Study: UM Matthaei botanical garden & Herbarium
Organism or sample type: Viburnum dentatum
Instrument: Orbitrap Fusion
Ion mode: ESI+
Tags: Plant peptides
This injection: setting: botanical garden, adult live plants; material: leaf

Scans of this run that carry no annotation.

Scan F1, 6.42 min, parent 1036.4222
vs [> 70 %]: [179.0700]
s [30–70 %]: [239.0909]
m [10–30 %]: [161.0594; 151.0751; 95.0495]
w [≤ 10 %]: [541.1525; 303.0708; 285.0602; 256.1180; 239.0539; 238.1069; 221.0806; 197.0807; 143.0341; 137.0598; 133.0648; 123.0804; 107.0496; 105.0702; 97.0287; 95.0860; 94.0654]

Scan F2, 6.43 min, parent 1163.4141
vs [> 70 %]: [959.2766]
s [30–70 %]: [1163.4139; 1061.3467]
m [10–30 %]: [617.1682]
w [≤ 10 %]: [990.8655; 969.8602; 959.0752; 899.2505; 891.8309; 824.6987; 746.3590; 721.1931; 719.1724; 670.3401; 615.1508; 599.1581; 543.1475; 530.0367; 460.8558; 457.0439; 439.1190; 377.0679; 334.9434; 334.9083; 334.8740; 151.9443; 147.0436; 112.9963]

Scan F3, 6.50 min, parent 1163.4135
vs [> 70 %]: [959.2772]
s [30–70 %]: [1163.4119; 1061.3457]
m [10–30 %]: [617.1664]
w [≤ 10 %]: [1133.0826; 1030.8766; 899.2551; 823.2542; 795.2383; 746.3896; 721.1959; 719.1818; 703.1833; 675.0700; 670.3550; 615.1522; 599.1540; 557.1433; 543.1476; 439.1212; 383.1107; 367.1134; 365.0998; 361.0746; 190.7758; 160.9843; 147.0436; 103.0442]

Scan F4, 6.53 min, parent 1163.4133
vs [> 70 %]: [959.2772]
s [30–70 %]: [1163.4142; 1061.3459]
m [10–30 %]: [617.1679; 543.1483]
w [≤ 10 %]: [941.2380; 899.2534; 881.2382; 849.9338; 721.1919; 719.1850; 703.1860; 615.1532; 599.1570; 439.1216; 414.9467; 383.1110; 377.0690; 365.0997; 361.0703; 177.1122; 147.0438; 84.0331]

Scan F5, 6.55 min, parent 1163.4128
vs [> 70 %]: [959.2773]
s [30–70 %]: [1163.4159; 1061.3453]
m [10–30 %]: [617.1663; 543.1466]
w [≤ 10 %]: [941.2681; 899.2552; 795.2302; 721.1929; 719.1708; 703.1765; 617.0729; 615.1515; 599.1569; 439.1207; 383.1082; 367.1123; 365.0960; 334.8718; 261.0697; 147.0413]

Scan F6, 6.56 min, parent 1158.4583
vs [> 70 %]: [147.0438]
s [30–70 %]: [343.1170; 179.0700]
m [10–30 %]: [161.0594; 133.0646]
w [≤ 10 %]: [663.1976; 581.2011; 385.1282; 239.0907; 197.0806; 178.0858; 165.0548; 151.0751; 123.0804; 119.0493; 105.0701; 97.0287; 95.0494; 94.0655; 91.0548]

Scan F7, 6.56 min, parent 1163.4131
vs [> 70 %]: [959.2778]
s [30–70 %]: [1163.4132; 1061.3451]
m [10–30 %]: [617.1692; 543.1470]
w [≤ 10 %]: [899.2519; 823.2617; 795.2330; 721.1932; 703.1850; 664.2303; 615.1523; 599.1565; 592.6182; 555.1321; 439.1198; 383.1098; 379.0907; 367.1137; 180.0750; 179.0722; 161.0596; 147.0440; 139.1199; 123.1279; 101.8992]

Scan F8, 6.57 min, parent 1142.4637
vs [> 70 %]: [179.0699; 147.0438]
s [30–70 %]: [343.1167; 161.0593]
m [10–30 %]: [151.0753; 133.0647; 105.0702]
w [≤ 10 %]: [747.7630; 680.1553; 628.8403; 309.0945; 239.0903; 180.0725; 163.0731; 148.0481; 137.0468; 95.0496; 91.0544]

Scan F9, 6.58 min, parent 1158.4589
vs [> 70 %]: [147.0439]
s [30–70 %]: [343.1170; 179.0700]
m [10–30 %]: [239.0909; 161.0594]
w [≤ 10 %]: [663.1843; 581.2001; 481.1326; 463.1248; 385.1266; 197.0803; 178.0862; 165.0542; 151.0752; 133.0647; 123.0804; 119.0491; 105.0700; 97.0288; 95.0495; 94.0653; 91.0548]

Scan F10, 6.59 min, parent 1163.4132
vs [> 70 %]: [959.2773]
s [30–70 %]: [1163.4094; 1061.3458]
m [10–30 %]: [617.1697; 599.1568; 543.1473]
w [≤ 10 %]: [1071.0156; 746.4268; 721.1927; 703.1824; 702.5854; 637.4213; 615.1552; 439.1219; 383.1109; 334.8924; 319.7314; 219.2045; 147.0433; 82.9368]

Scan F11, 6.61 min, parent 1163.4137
vs [> 70 %]: [959.2770]
s [30–70 %]: [1163.4146; 1061.3433]
m [10–30 %]: [617.1665; 543.1479]
w [≤ 10 %]: [746.4808; 721.1972; 719.1757; 633.2584; 615.1483; 599.1573; 439.1186; 367.1158; 334.8728; 326.8582]

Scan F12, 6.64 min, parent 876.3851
vs [> 70 %]: [179.0700]
m [10–30 %]: [239.0909; 161.0594; 151.0752; 95.0495]
w [≤ 10 %]: [239.1151; 238.1071; 237.0752; 221.0806; 197.0810; 178.0861; 177.0535; 137.0596; 133.0647; 111.0434; 105.0700; 94.0656; 81.0705]

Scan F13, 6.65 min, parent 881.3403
vs [> 70 %]: [677.2029]
s [30–70 %]: [779.2722; 439.1207]
m [10–30 %]: [881.3424; 437.1049; 363.1412; 261.0730]
w [≤ 10 %]: [847.4672; 576.1956; 523.1803; 457.2495; 421.8791; 325.8080; 293.8603; 179.0709; 104.0441; 91.0644]

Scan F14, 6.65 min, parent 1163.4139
vs [> 70 %]: [959.2773]
s [30–70 %]: [1163.4128; 1061.3446]
m [10–30 %]: [617.1658; 543.1463]
w [≤ 10 %]: [1069.5098; 1030.1827; 899.2605; 746.4702; 721.1891; 719.1706; 703.1857; 638.5234; 615.1560; 599.1575; 439.1202; 368.8441; 365.1008; 361.0726; 345.3542; 334.8393; 334.7731; 291.7184; 254.0761; 82.9417]

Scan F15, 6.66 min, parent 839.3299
vs [> 70 %]: [499.1776; 319.1147]
s [30–70 %]: [397.1103]
m [10–30 %]: [441.1363; 363.1416; 261.0729; 235.0574; 203.0524]
w [≤ 10 %]: [613.4773; 532.9323; 337.1273; 244.2333; 237.2532; 217.0470; 186.9360; 179.0707; 97.9637; 85.0349]

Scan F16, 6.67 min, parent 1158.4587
vs [> 70 %]: [179.0699; 147.0438]
s [30–70 %]: [343.1169]
m [10–30 %]: [239.0910; 161.0594]
w [≤ 10 %]: [663.1900; 581.2001; 385.1288; 197.0808; 178.0855; 165.0545; 151.0750; 133.0647; 123.0804; 119.0489; 105.0701; 97.0288; 95.0495; 94.0655; 91.0549]

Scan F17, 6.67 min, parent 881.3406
vs [> 70 %]: [677.2031]
s [30–70 %]: [779.2626; 439.1211]
m [10–30 %]: [437.1044; 421.1120; 261.0732]
w [≤ 10 %]: [782.7481; 116.8567; 94.9825; 64.0186]

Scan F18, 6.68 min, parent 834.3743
vs [> 70 %]: [179.0700]
m [10–30 %]: [313.2725; 195.0650; 153.0546; 151.0753]
w [≤ 10 %]: [746.4995; 705.4628; 670.3652; 610.4500; 573.4803; 335.2579; 334.9022; 334.8684; 261.2210; 249.7720; 239.0908; 204.1842; 161.0592; 133.0650; 119.0272; 105.0705; 82.9360; 70.0891; 61.9959]

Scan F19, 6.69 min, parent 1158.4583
vs [> 70 %]: [147.0438]
s [30–70 %]: [343.1170; 179.0699]
m [10–30 %]: [239.0902; 161.0597; 151.0751]
w [≤ 10 %]: [344.1195; 274.2941; 187.1245; 180.0733; 162.0614; 148.0476; 133.0647; 119.0489; 105.0699]

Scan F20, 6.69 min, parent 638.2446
vs [> 70 %]: [147.0439]
m [10–30 %]: [343.1174; 161.0595]
w [≤ 10 %]: [389.9862; 340.9077; 251.1042; 226.9448; 179.0697; 133.0650; 105.0700]

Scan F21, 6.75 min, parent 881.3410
vs [> 70 %]: [677.2042]
s [30–70 %]: [779.2732; 439.1206]
m [10–30 %]: [437.1015; 363.1405]
w [≤ 10 %]: [881.3443; 617.1849; 523.1774; 430.2964; 421.1090; 377.0826; 346.1183; 303.3069; 279.0856; 263.0886; 261.0721; 179.0700; 163.9083; 161.0589; 108.0666; 86.8646; 75.9819; 71.0104]

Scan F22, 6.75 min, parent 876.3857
vs [> 70 %]: [179.0700]
m [10–30 %]: [239.0908; 161.0593; 151.0750]
w [≤ 10 %]: [746.5625; 647.3943; 629.7578; 599.5067; 507.8788; 506.6896; 339.1238; 334.9117; 334.8785; 334.8435; 271.7771; 268.9179; 224.1487; 215.9930; 133.0643; 123.0807; 105.0702; 95.0495; 82.9661]

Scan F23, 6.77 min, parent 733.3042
vs [> 70 %]: [525.1363; 365.0991]
s [30–70 %]: [467.1668; 383.1095]
m [10–30 %]: [733.2990; 631.2335; 627.2050; 599.2141; 367.1139; 361.0882; 289.1255; 183.0264]
w [≤ 10 %]: [728.9509; 728.5489; 500.7272; 343.1167; 343.0786; 331.0792; 257.0999; 201.0513; 179.8070; 147.0438; 55.9388]

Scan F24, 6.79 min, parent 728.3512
vs [> 70 %]: [147.0439]
s [30–70 %]: [343.1169]
m [10–30 %]: [161.0593]
w [≤ 10 %]: [467.3698; 391.9637; 313.2732; 277.7206; 229.1435; 179.0699; 178.0856; 167.8998; 133.0648; 105.0703; 95.0493]

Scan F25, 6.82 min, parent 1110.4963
vs [> 70 %]: [179.0700]
m [10–30 %]: [239.0906; 161.0592; 151.0753]
w [≤ 10 %]: [541.1583; 399.2658; 381.1183; 285.0604; 257.0838; 256.1181; 239.0537; 143.0337; 133.0647; 123.0809; 105.0701; 97.0289; 95.0856; 95.0495; 94.0656; 79.0549]

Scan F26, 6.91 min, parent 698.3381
vs [> 70 %]: [179.0701; 147.0439]
s [30–70 %]: [235.1321; 151.0750]
m [10–30 %]: [543.2214; 334.8852; 309.0970; 291.0860; 217.1221]
w [≤ 10 %]: [698.3347; 535.0004; 413.3010; 389.7429; 207.1370; 161.0590; 109.0660; 70.9755]

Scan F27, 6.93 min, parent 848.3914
vs [> 70 %]: [179.0700]
m [10–30 %]: [239.0915; 161.0593; 151.0752]
w [≤ 10 %]: [746.4193; 670.3868; 377.7884; 334.9070; 334.8677; 133.0647; 105.0698; 82.9311]

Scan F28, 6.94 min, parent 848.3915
vs [> 70 %]: [179.0700]
m [10–30 %]: [239.0913; 161.0597; 151.0752]
w [≤ 10 %]: [756.1440; 527.3607; 239.1123; 224.8365; 133.0645; 109.0647; 105.0700; 98.9411; 95.0492]

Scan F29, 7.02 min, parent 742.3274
vs [> 70 %]: [147.0439]
s [30–70 %]: [161.0595]
m [10–30 %]: [427.1756]
w [≤ 10 %]: [690.7480; 334.9293; 334.8934; 325.1078; 263.1587; 204.0129; 202.9255; 179.0694; 133.0647; 105.0700; 85.0653; 57.0706]

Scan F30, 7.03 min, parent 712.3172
vs [> 70 %]: [343.1169; 147.0439]
m [10–30 %]: [161.0592]
w [≤ 10 %]: [574.1824; 449.0336; 330.3404; 230.2507; 179.0704; 159.1652; 133.0646; 72.9428; 64.9062; 59.0669]
